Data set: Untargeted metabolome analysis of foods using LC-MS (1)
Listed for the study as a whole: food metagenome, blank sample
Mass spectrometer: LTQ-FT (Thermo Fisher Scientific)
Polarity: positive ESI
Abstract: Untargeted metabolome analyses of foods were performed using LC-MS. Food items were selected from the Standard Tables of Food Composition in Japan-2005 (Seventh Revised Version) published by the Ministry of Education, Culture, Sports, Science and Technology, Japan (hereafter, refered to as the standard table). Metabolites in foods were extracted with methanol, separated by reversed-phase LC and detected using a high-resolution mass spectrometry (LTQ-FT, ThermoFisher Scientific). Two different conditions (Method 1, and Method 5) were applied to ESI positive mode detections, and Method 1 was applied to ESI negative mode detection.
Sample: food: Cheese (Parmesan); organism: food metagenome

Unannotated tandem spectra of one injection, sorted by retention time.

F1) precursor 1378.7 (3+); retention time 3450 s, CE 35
peak_mz  Int.
1863.2  25
1870.2  31
1909.1  15
1912.8  9
1920.9  10
1924.7  23
1932.6  12
1945.0  21
1949.4  24
1951.7  21
1956.8  18
1958.0  11
1959.3  100
1964.2  13
1966.9  47
1971.2  38
1988.0  14
1991.3  18
1994.0  18
1995.8  41
1997.0  12
1997.9  42

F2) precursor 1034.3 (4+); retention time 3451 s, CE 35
peak_mz  Int.
1006.8  4
1017.7  4
1892.6  10
1917.5  6
1924.3  7
1940.8  7
1952.9  11
1955.6  9
1956.2  4
1968.8  4
1974.4  8
1975.6  3
1976.3  3
1977.5  48
1981.8  10
1987.6  4
1988.9  6
1993.1  100
1994.5  8
1995.9  10
1996.7  25
1998.2  4

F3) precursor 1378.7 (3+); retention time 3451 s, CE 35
peak_mz  Int.
1766.4  13
1849.6  18
1881.1  11
1909.4  44
1914.5  11
1926.3  15
1932.1  18
1945.6  8
1948.7  20
1953.5  100
1954.8  15
1960.6  12
1964.2  10
1976.7  19
1978.0  31
1981.0  52
1982.0  7
1982.9  17
1984.4  14
1986.8  10
1987.7  7
1991.0  8

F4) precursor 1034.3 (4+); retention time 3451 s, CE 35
peak_mz  Int.
1006.5  2
1843.4  2
1871.5  5
1883.0  3
1892.8  7
1924.3  14
1932.2  9
1938.7  3
1943.8  2
1944.6  3
1955.3  10
1962.7  3
1967.1  4
1969.0  19
1976.9  3
1981.6  3
1982.4  3
1983.5  8
1987.9  4
1988.8  2
1993.6  100
1996.5  11

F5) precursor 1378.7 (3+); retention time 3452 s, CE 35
peak_mz  Int.
1416.3  2
1897.3  2
1908.2  3
1914.7  2
1938.5  11
1947.1  9
1969.2  4
1970.6  9
1972.4  16
1973.5  8
1976.4  5
1982.8  17
1983.7  8
1985.3  4
1986.5  4
1988.9  100
1990.5  2
1994.1  5
1996.4  22
1997.3  6
1998.1  2

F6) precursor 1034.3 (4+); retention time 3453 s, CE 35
peak_mz  Int.
990.6  13
1006.9  17
1016.9  19
1167.6  24
1866.5  27
1888.5  26
1921.5  100
1924.5  81
1934.5  12
1939.2  67
1949.6  27
1951.0  25
1952.5  19
1953.8  19
1957.9  15
1978.5  19
1979.6  36
1982.0  23
1985.8  41
1995.9  19
1998.5  24
1999.7  32

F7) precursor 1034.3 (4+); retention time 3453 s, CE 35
peak_mz  Int.
997.4  23
1006.8  21
1883.8  31
1885.2  56
1890.7  100
1893.2  28
1911.2  50
1919.5  63
1949.4  57
1951.2  30
1952.3  46
1962.5  68
1964.2  23
1966.6  22
1970.2  20
1971.5  47
1974.9  64
1976.9  30
1986.8  39
1992.2  33
1995.1  20
1996.8  74

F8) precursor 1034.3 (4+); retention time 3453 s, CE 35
peak_mz  Int.
945.8  20
1006.8  35
1016.7  15
1017.6  17
1018.6  15
1270.6  14
1324.3  13
1880.6  14
1932.1  24
1957.9  63
1959.4  15
1960.6  59
1973.6  15
1975.6  70
1979.1  17
1980.9  14
1985.1  100
1986.8  29
1989.4  13
1990.9  20
1995.6  22
1998.9  15

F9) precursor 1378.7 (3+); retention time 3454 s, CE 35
peak_mz  Int.
1180.1  7
1229.3  6
1316.4  6
1347.2  6
1778.9  9
1850.4  5
1899.7  7
1907.0  11
1911.8  7
1924.6  9
1938.0  6
1950.5  11
1951.6  6
1957.9  31
1966.1  32
1970.5  29
1983.1  25
1984.2  100
1990.7  16
1996.1  8
1998.5  32
1999.3  8

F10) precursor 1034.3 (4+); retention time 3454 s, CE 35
peak_mz  Int.
1006.7  13
1015.8  28
1016.7  28
1813.2  55
1848.3  23
1850.0  27
1882.8  12
1898.5  23
1921.9  29
1932.8  58
1952.8  13
1956.2  40
1966.2  14
1967.3  32
1969.0  32
1977.0  23
1980.3  62
1984.5  13
1986.1  27
1990.3  100
1994.1  33
1997.5  15

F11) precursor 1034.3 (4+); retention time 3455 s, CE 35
peak_mz  Int.
1006.7  8
1016.8  10
1742.8  10
1861.0  10
1888.4  15
1903.3  15
1905.1  13
1906.2  8
1924.3  91
1927.1  8
1931.4  12
1943.5  16
1958.1  7
1966.2  26
1967.7  41
1968.8  55
1971.6  21
1981.2  25
1984.6  53
1992.1  47
1997.4  100
2000.0  55

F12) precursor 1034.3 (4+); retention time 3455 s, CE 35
peak_mz  Int.
871.7  4
936.7  4
1006.7  6
1007.9  5
1016.6  6
1017.9  7
1827.9  9
1862.9  5
1889.7  8
1905.3  7
1950.4  5
1961.4  100
1968.6  7
1975.6  10
1978.9  59
1980.7  10
1987.1  80
1988.4  9
1989.1  11
1993.6  25
1995.4  18
1999.7  5

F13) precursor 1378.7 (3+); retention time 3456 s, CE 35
peak_mz  Int.
1606.0  3
1613.1  4
1627.3  3
1639.0  3
1895.9  23
1904.2  4
1921.5  12
1940.6  5
1950.9  34
1952.4  3
1953.9  100
1956.6  10
1957.2  4
1969.0  5
1973.9  21
1975.5  3
1982.4  27
1985.5  16
1990.5  31
1993.7  52
1995.6  4
1998.3  7

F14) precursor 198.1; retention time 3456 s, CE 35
peak_mz  Int.
87.9  7
111.0  4
112.0  2
114.0  6
126.1  46
128.1  64
152.0  6
170.2  10
180.1  100

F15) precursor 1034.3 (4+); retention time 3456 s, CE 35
peak_mz  Int.
990.7  12
1006.7  7
1015.7  23
1016.7  13
1870.3  6
1898.7  7
1915.7  7
1920.8  8
1926.2  7
1927.1  11
1937.5  42
1948.2  8
1962.9  15
1964.5  24
1967.0  6
1977.0  26
1981.9  9
1983.9  21
1991.0  51
1994.9  100
1996.8  24
1998.4  12

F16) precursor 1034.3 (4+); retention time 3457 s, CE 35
peak_mz  Int.
1017.7  4
1803.4  9
1862.0  6
1900.0  5
1934.9  10
1936.5  26
1939.3  3
1940.3  6
1948.9  6
1952.4  4
1967.7  4
1970.3  3
1975.4  6
1976.6  6
1978.4  5
1981.5  100
1982.5  24
1983.7  3
1991.0  3
1993.1  3
1999.0  10
1999.8  12

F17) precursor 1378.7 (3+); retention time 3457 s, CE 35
peak_mz  Int.
1398.4  6
1438.9  15
1877.0  8
1911.1  9
1928.1  100
1936.1  10
1944.2  6
1954.1  9
1955.3  6
1968.5  14
1970.2  6
1973.4  12
1976.7  17
1979.1  13
1982.1  13
1985.2  13
1986.5  64
1989.3  36
1990.9  37
1991.6  19
1992.8  52
1996.4  8

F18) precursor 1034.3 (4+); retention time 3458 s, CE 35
peak_mz  Int.
1006.6  2
1017.0  3
1871.5  3
1889.4  3
1898.2  6
1915.8  2
1933.9  13
1953.2  6
1963.0  2
1966.5  7
1977.7  8
1980.3  100
1981.3  2
1985.1  5
1987.4  3
1989.6  2
1992.2  4
1993.1  5

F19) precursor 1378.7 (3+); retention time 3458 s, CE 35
peak_mz  Int.
1881.2  27
1903.4  20
1921.8  16
1928.1  14
1931.2  10
1943.5  56
1949.2  10
1949.9  27
1951.3  16
1956.1  23
1964.4  59
1965.9  13
1972.2  19
1976.2  19
1979.5  64
1982.2  19
1984.5  22
1989.1  17
1991.3  21
1992.9  10
1996.9  16
1998.6  100

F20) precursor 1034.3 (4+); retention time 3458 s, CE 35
peak_mz  Int.
1015.7  6
1016.6  9
1873.9  8
1885.0  8
1887.0  100
1912.4  7
1913.0  30
1919.7  12
1923.3  42
1924.9  14
1927.4  32
1931.5  21
1950.8  35
1965.1  12
1967.4  10
1974.5  6
1975.7  31
1989.3  12
1992.0  7
1993.1  29
1994.6  17
1997.3  13

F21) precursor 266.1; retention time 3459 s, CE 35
peak_mz  Int.
118.0  3
220.1  96
248.0  100

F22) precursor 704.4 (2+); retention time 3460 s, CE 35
peak_mz  Int.
245.1  9
421.1  2
455.5  3
489.3  39
490.2  2
560.3  57
561.4  3
659.2  6
679.4  4
682.1  3
749.4  4
792.8  3
795.7  4
797.3  2
802.9  2
843.5  2
848.5  100
849.5  16
919.6  78
920.7  17
1163.7  41
1164.8  14

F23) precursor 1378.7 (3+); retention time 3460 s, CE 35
peak_mz  Int.
1748.7  3
1843.6  3
1858.6  3
1896.2  6
1900.6  29
1904.3  4
1922.3  18
1937.4  14
1938.6  5
1956.9  13
1960.8  4
1962.5  3
1965.3  16
1976.5  6
1979.8  3
1980.9  40
1981.9  20
1985.8  7
1990.0  2
1992.8  3
1993.8  100
1998.5  20

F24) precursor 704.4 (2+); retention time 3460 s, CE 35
peak_mz  Int.
245.2  7
489.3  23
560.3  58
659.6  9
673.3  3
677.0  6
679.4  3
681.8  6
685.9  4
694.2  3
718.3  3
749.5  6
758.2  5
790.3  3
795.1  5
801.2  3
811.4  4
814.3  3
848.5  100
919.6  74
1163.2  7
1163.9  43

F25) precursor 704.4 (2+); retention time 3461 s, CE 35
peak_mz  Int.
245.2  12
489.3  30
560.3  56
611.6  2
649.0  3
655.7  2
659.4  6
676.4  3
681.8  3
691.5  3
693.3  4
720.7  4
749.7  9
803.0  3
848.6  100
916.4  3
919.6  87
936.6  3
953.5  2
1163.8  50

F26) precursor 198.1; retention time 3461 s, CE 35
peak_mz  Int.
88.0  4
109.9  3
110.9  4
113.9  5
126.1  47
128.0  58
152.1  5
170.2  10
180.1  100

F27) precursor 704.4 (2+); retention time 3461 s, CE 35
peak_mz  Int.
245.1  8
489.3  30
490.3  2
560.3  58
561.3  3
602.4  2
659.3  4
749.5  5
794.8  2
796.9  2
848.6  100
849.6  8
919.6  73
920.6  8
953.4  4
1163.7  39
1164.7  9

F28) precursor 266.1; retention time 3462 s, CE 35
peak_mz  Int.
220.0  97
248.0  100

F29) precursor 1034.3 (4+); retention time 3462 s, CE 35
peak_mz  Int.
991.8  8
1129.5  7
1902.6  22
1936.3  7
1950.2  40
1955.9  6
1960.8  15
1965.3  8
1966.8  10
1969.5  23
1974.9  7
1978.6  13
1979.6  62
1981.9  81
1985.0  34
1987.2  17
1988.8  100
1990.0  13
1990.6  7
1994.6  13
1997.4  9
1999.3  6

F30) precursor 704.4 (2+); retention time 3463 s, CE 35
peak_mz  Int.
245.2  7
455.4  2
489.3  31
560.3  43
659.3  6
679.2  3
695.4  3
726.9  2
749.6  7
795.0  3
848.6  100
897.1  3
919.6  78
1163.8  50

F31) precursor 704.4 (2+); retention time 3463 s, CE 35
peak_mz  Int.
245.1  8
489.3  38
490.4  3
560.4  55
561.2  3
659.4  3
679.2  2
685.0  4
749.6  5
795.7  4
848.6  100
849.7  12
919.7  77
920.7  15
1163.7  36
1164.8  12

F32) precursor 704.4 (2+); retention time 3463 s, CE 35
peak_mz  Int.
245.2  9
489.3  43
490.3  8
560.3  72
561.4  24
659.0  3
659.6  5
691.9  3
749.6  5
795.5  2
848.5  100
849.6  53
850.6  3
916.8  2
919.6  83
920.7  35
921.5  3
953.4  3
954.6  3
1163.7  48
1164.7  34

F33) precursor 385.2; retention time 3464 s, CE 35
peak_mz  Int.
120.1  15
166.1  100
192.1  29
220.0  94
285.9  3
366.5  2
367.2  17

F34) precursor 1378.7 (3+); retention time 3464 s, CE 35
peak_mz  Int.
1858.3  4
1896.6  7
1898.8  4
1911.1  4
1950.2  5
1951.5  4
1953.4  100
1954.4  27
1956.1  10
1960.0  6
1970.4  4
1975.1  4
1977.1  19
1980.0  11
1982.3  13
1983.7  23
1986.8  4
1988.2  47
1991.8  4
1993.5  8
1994.7  22
1997.4  6

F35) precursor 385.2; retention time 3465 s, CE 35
peak_mz  Int.
119.9  21
166.0  87
192.0  20
220.1  100
367.0  12

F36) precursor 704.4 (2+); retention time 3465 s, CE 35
peak_mz  Int.
245.2  9
489.2  32
490.3  12
560.3  59
561.4  19
659.4  7
749.4  8
750.6  5
798.9  2
848.6  100
849.5  50
850.7  3
919.6  81
920.7  45
921.7  3
953.5  3
1163.7  39
1164.7  30
1165.8  3

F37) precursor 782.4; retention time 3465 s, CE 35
peak_mz  Int.
300.3  12
314.4  13
437.2  19
473.4  83
595.6  20
620.5  11
634.2  17
640.9  15
642.6  11
646.3  33
651.3  79
653.4  23
688.2  21
706.7  40
720.4  100
722.3  17
728.7  97
738.7  12
744.7  18
760.3  15
764.8  50
771.7  59

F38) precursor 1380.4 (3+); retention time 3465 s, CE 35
peak_mz  Int.
1219.8  11
1315.7  8
1324.8  15
1485.9  7
1896.6  9
1898.9  36
1911.9  18
1913.2  77
1916.2  8
1928.3  10
1936.0  17
1945.0  10
1956.5  23
1960.2  10
1970.6  37
1973.3  67
1981.7  100
1982.5  58
1983.1  10
1984.8  25
1988.5  72
1999.3  53

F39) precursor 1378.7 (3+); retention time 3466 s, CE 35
peak_mz  Int.
1815.3  10
1825.4  18
1886.6  15
1913.1  12
1918.6  17
1920.6  11
1924.8  11
1936.5  18
1945.0  9
1947.1  23
1949.6  15
1957.5  16
1964.1  44
1971.2  10
1977.4  14
1978.1  62
1981.8  65
1986.5  69
1987.4  27
1989.5  100
1995.2  12
1998.7  81

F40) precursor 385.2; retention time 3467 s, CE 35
peak_mz  Int.
120.0  14
166.0  92
192.0  27
219.9  100
366.4  4
367.1  13

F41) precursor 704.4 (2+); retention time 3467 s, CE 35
peak_mz  Int.
245.1  18
455.5  4
489.3  35
490.4  10
560.3  78
561.4  45
562.4  5
660.4  5
749.4  4
750.3  6
792.5  3
848.6  100
849.6  90
850.7  19
909.6  5
919.7  79
920.6  81
921.5  8
954.5  5
1163.7  32
1164.9  38
1165.8  11

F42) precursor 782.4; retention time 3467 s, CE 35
peak_mz  Int.
360.4  3
473.3  92
505.3  3
534.2  4
554.5  4
555.7  12
572.3  3
583.2  3
636.0  3
644.8  3
651.4  100
653.4  5
654.3  4
667.2  6
695.9  4
698.0  4
712.6  5
720.1  3
736.3  27
741.1  10
764.2  10
764.8  20

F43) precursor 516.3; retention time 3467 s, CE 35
peak_mz  Int.
169.1  2
281.5  4
301.3  3
341.3  2
382.9  2
384.8  4
385.4  4
462.3  9
480.3  48
498.2  100

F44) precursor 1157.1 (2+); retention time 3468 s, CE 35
peak_mz  Int.
682.4  18
1007.5  17
1876.2  29
1894.5  21
1899.3  40
1909.2  11
1923.9  14
1929.7  92
1935.7  10
1945.8  37
1949.4  36
1951.6  37
1956.0  13
1966.6  100
1968.6  20
1970.7  35
1978.3  14
1981.0  45
1983.3  14
1984.3  41
1985.5  34
1999.2  13

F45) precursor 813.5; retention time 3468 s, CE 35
peak_mz  Int.
381.2  32
398.0  47
429.4  42
448.4  30
481.3  28
571.9  34
597.4  24
622.6  24
713.2  55
713.8  43
733.6  36
740.0  29
755.7  100
758.4  40
768.1  50
769.3  38
770.8  22
777.7  27
796.6  69
797.8  69
801.6  66
802.6  88

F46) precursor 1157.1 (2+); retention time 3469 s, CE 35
peak_mz  Int.
682.4  4
1007.6  5
1878.8  3
1886.4  2
1915.0  3
1921.6  7
1925.3  42
1926.8  4
1938.5  6
1939.3  4
1959.7  2
1984.5  27
1985.2  10
1986.7  100
1988.6  2
1991.8  62
1994.8  9
1995.9  10
1998.0  21
1999.9  3

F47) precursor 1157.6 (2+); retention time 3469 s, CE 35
peak_mz  Int.
1301.3  3
1743.9  7
1895.4  18
1909.5  16
1912.2  6
1918.2  100
1934.6  4
1949.1  16
1950.0  3
1956.3  4
1958.1  12
1960.7  7
1962.3  11
1965.6  13
1967.5  4
1977.2  7
1979.3  4
1985.1  5
1986.8  61
1989.9  6
1992.4  6
1994.1  4

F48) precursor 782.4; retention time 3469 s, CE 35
peak_mz  Int.
397.4  5
450.0  2
454.3  6
473.4  100
519.9  13
534.0  9
561.2  8
572.2  5
578.7  9
623.3  9
624.5  10
644.1  6
651.2  84
664.6  5
676.3  9
683.5  3
691.8  5
736.3  22
741.2  7
764.5  25
768.8  25
773.7  13

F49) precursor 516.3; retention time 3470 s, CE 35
peak_mz  Int.
166.1  3
325.3  3
326.0  3
364.1  3
373.0  3
385.2  10
405.8  5
413.4  2
423.6  3
433.3  4
462.3  13
480.3  24
498.2  100
499.5  7
507.8  3

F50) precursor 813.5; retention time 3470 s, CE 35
peak_mz  Int.
285.0  27
302.2  46
327.2  10
340.2  5
369.8  5
398.1  52
416.3  10
467.1  4
483.6  4
512.1  100
609.5  19
684.3  8
739.0  7
768.1  6
776.1  9
784.4  8
789.6  4
790.7  5
794.5  14
795.8  11
796.4  86
803.0  18

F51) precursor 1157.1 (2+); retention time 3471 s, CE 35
peak_mz  Int.
1359.8  3
1875.1  21
1876.6  9
1898.7  3
1903.6  7
1913.2  3
1922.2  4
1934.7  5
1937.9  7
1943.9  6
1950.1  6
1962.7  22
1970.2  4
1972.3  24
1973.5  55
1979.0  100
1982.3  6
1989.1  7
1994.2  3
1995.3  7
1998.3  37
1999.8  7

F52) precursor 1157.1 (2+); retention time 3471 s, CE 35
peak_mz  Int.
682.6  6
1007.7  9
1181.4  7
1202.9  6
1230.7  6
1245.2  6
1316.2  6
1832.5  9
1849.6  9
1905.3  16
1966.7  7
1970.3  16
1973.5  7
1981.8  31
1984.1  6
1984.7  13
1986.1  45
1988.9  21
1992.6  11
1993.7  31
1997.7  100
1999.5  8

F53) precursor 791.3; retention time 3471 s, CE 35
peak_mz  Int.
407.3  100
496.5  2
641.8  3
671.7  7
742.4  4
744.8  2
746.9  4
774.3  2
776.6  4

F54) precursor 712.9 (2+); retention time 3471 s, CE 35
peak_mz  Int.
600.3  33
631.9  53
667.3  26
670.4  100
683.8  50
691.7  33
704.8  91
733.6  52
767.7  55
778.5  86
821.0  61
825.7  55
833.3  46
868.5  40
906.1  72
916.3  45
935.7  39
936.7  21
968.9  44
997.2  32
1007.6  26
1010.3  28

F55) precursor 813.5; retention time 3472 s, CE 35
peak_mz  Int.
302.2  32
327.5  31
398.0  12
429.6  12
501.1  36
512.1  50
547.5  65
551.7  29
611.6  21
617.4  12
655.4  36
683.1  36
733.1  25
740.4  16
744.4  12
768.9  37
777.1  58
779.4  11
788.5  100
794.4  46
796.0  60
805.2  57

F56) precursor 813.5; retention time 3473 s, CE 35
peak_mz  Int.
285.1  15
286.0  6
302.3  38
303.2  8
327.1  14
398.1  37
399.1  8
416.2  15
417.3  9
512.1  100
513.2  32
529.2  7
610.4  10
671.0  7
761.7  8
764.3  8
786.4  6
794.7  10
795.4  13
796.4  54
797.4  39
801.4  13

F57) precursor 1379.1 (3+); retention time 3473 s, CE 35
peak_mz  Int.
1336.8  11
1485.0  10
1523.3  10
1852.8  12
1857.8  94
1913.6  16
1922.8  12
1933.6  35
1936.3  14
1953.4  22
1975.5  10
1977.3  96
1983.6  9
1986.1  13
1986.9  100
1990.9  24
1991.9  36
1994.1  21
1995.1  15
1996.3  21
1997.9  96
1998.6  20

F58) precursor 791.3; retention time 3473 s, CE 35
peak_mz  Int.
267.9  33
302.5  13
326.5  9
407.3  15
502.2  10
534.2  11
536.5  16
557.3  12
604.2  15
613.2  41
671.9  50
714.6  27
715.3  93
717.5  16
725.3  51
745.6  35
760.4  16
761.4  9
771.8  56
773.4  100
775.9  19
791.5  45

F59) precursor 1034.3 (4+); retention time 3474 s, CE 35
peak_mz  Int.
1046.6  5
1839.0  9
1892.5  5
1922.4  36
1924.4  33
1939.5  90
1948.0  7
1956.0  43
1962.7  6
1969.0  15
1973.1  5
1976.3  35
1981.2  6
1982.4  9
1984.6  8
1986.8  15
1987.6  9
1992.2  13
1994.0  5
1996.8  6
1998.0  100
1998.7  21

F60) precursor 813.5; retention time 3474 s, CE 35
peak_mz  Int.
285.3  9
286.1  6
302.2  28
303.2  5
327.0  5
398.1  60
399.4  7
512.2  100
513.3  14
523.4  6
609.5  13
610.5  6
629.4  8
645.1  5
697.0  5
766.1  6
786.1  5
787.1  8
789.2  17
796.3  52
797.5  44
805.5  5

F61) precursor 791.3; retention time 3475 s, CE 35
peak_mz  Int.
260.2  5
300.0  3
407.3  100
605.8  3
708.3  3
721.7  11
735.6  4
772.4  2
773.6  3

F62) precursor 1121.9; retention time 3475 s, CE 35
peak_mz  Int.
461.3  28
548.0  36
563.4  54
742.3  19
805.4  17
890.3  25
898.5  22
941.2  27
950.5  25
970.7  21
990.1  62
1008.3  31
1030.5  47
1034.7  41
1037.1  26
1046.1  29
1064.2  100
1067.9  45
1099.8  30
1103.9  20
1104.9  36
1107.5  66

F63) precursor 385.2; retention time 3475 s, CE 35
peak_mz  Int.
119.9  16
121.0  11
166.0  100
167.1  58
192.2  30
193.2  18
219.9  70
220.9  82
270.1  3
278.8  3
304.9  4
313.0  4
327.2  6
339.8  4
368.1  42
